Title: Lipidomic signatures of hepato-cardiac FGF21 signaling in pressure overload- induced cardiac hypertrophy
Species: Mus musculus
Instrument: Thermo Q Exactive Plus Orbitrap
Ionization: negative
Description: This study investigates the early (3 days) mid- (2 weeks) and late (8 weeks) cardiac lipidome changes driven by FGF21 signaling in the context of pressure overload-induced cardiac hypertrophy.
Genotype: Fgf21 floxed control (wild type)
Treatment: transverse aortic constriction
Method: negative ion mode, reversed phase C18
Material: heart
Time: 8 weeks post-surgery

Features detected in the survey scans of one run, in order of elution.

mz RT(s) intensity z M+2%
683.5950 840 2.9e6 1 9
780.5822 840 6.4e5 1 14
656.5761 840 5.7e5 1 28
856.6893 841 2.0e6 1 14
873.6795 841 6.4e5 1 -
850.6343 844 4.5e5 1 -
692.6208 845 3.9e6 1 10
709.6109 845 1.4e6 1 14
325.1848 848 2.2e6 - -
200.8580 848 8.7e5 - -
246.8236 848 5.6e5 - -
873.7079 849 8.5e5 1 16
697.6108 856 1.5e6 1 11
158.0810 856 5.5e5 - -
680.6207 857 5.3e6 1 10
1009.7491 858 6.4e5 1 26
244.8970 860 3.7e6 - -
325.1848 860 2.4e6 - -
198.9034 860 1.4e6 - -
217.8776 860 1.1e6 - -
1028.7702 860 1.1e6 1 25
158.0811 860 6.8e5 - -
190.8583 860 5.4e5 - -
188.8866 866 4.1e5 - -
325.1848 868 2.3e6 - -
204.9396 869 7.0e5 - -
159.8927 869 5.8e5 - -
190.8874 869 5.7e5 - -
198.9409 869 4.5e5 - -
694.6365 873 7.9e6 1 10
711.6265 873 2.3e6 1 11
808.6138 873 5.3e5 1 19
684.6074 873 4.6e5 1 25
202.9388 874 4.8e5 - -
201.9400 875 4.7e5 - -
243.8993 883 1.5e7 - -
245.8946 883 5.8e6 - -
247.8921 883 8.0e5 - -
171.8842 883 7.9e5 - -
190.8583 883 6.1e5 - -
216.8796 883 5.9e5 - -
207.8778 883 5.1e5 - -
696.6520 883 4.7e5 - -
192.8554 883 4.5e5 - -
219.8748 883 4.3e5 - -
180.8585 885 1.3e6 - -
174.8599 885 8.8e5 - -
178.8578 885 8.6e5 - -
177.8589 885 8.4e5 - -
212.8487 885 7.2e5 - -
179.8591 885 4.9e5 - -
182.8606 885 4.9e5 - -
210.8479 885 4.8e5 - -
209.8491 885 4.7e5 - -
1445.9505 887 8.5e5 1 49
708.6521 889 4.2e5 1 -
1495.9658 890 3.3e6 1 37
243.8993 895 1.4e6 - -
245.8947 895 5.1e5 - -
162.8923 896 6.7e5 - -
177.8589 896 5.4e5 - -
1471.9652 897 6.9e5 1 43
1421.9507 898 7.2e5 1 45
1447.9653 901 3.2e7 1 43
723.4794 901 1.6e6 2 -
745.6107 901 7.9e5 1 12
1473.9810 906 1.5e6 1 46
325.1848 907 2.4e6 - -
243.8992 913 1.3e6 - -
245.8946 913 5.5e5 - -
1449.9811 918 5.6e6 1 41
1475.9968 920 9.6e5 1 46
325.1848 930 2.5e6 - -
1451.9965 934 7.3e5 1 41
177.8589 940 7.9e5 - -
201.9400 948 4.2e5 - -
176.8583 959 4.5e5 - -
174.8598 959 1.0e6 - -
182.8605 959 5.3e5 - -
204.8781 959 4.2e5 - -
243.8993 961 1.3e7 - -
245.8946 961 5.3e6 - -
244.8970 961 3.2e6 1 7
325.1848 961 2.9e6 - -
217.8776 961 1.6e6 - -
180.8585 961 1.5e6 - -
172.0968 961 1.2e6 - -
198.9034 961 1.2e6 - -
178.8577 961 1.1e6 - -
177.8589 961 1.1e6 - -
171.8842 961 9.8e5 - -
190.8583 961 9.4e5 - -
216.8797 961 8.1e5 - -
192.8554 961 7.0e5 - -
207.8777 961 6.5e5 - -
247.8922 961 5.9e5 - -
200.8580 961 5.8e5 - -
170.8321 961 5.7e5 - -
197.8513 961 5.4e5 - -
210.8479 961 5.0e5 - -
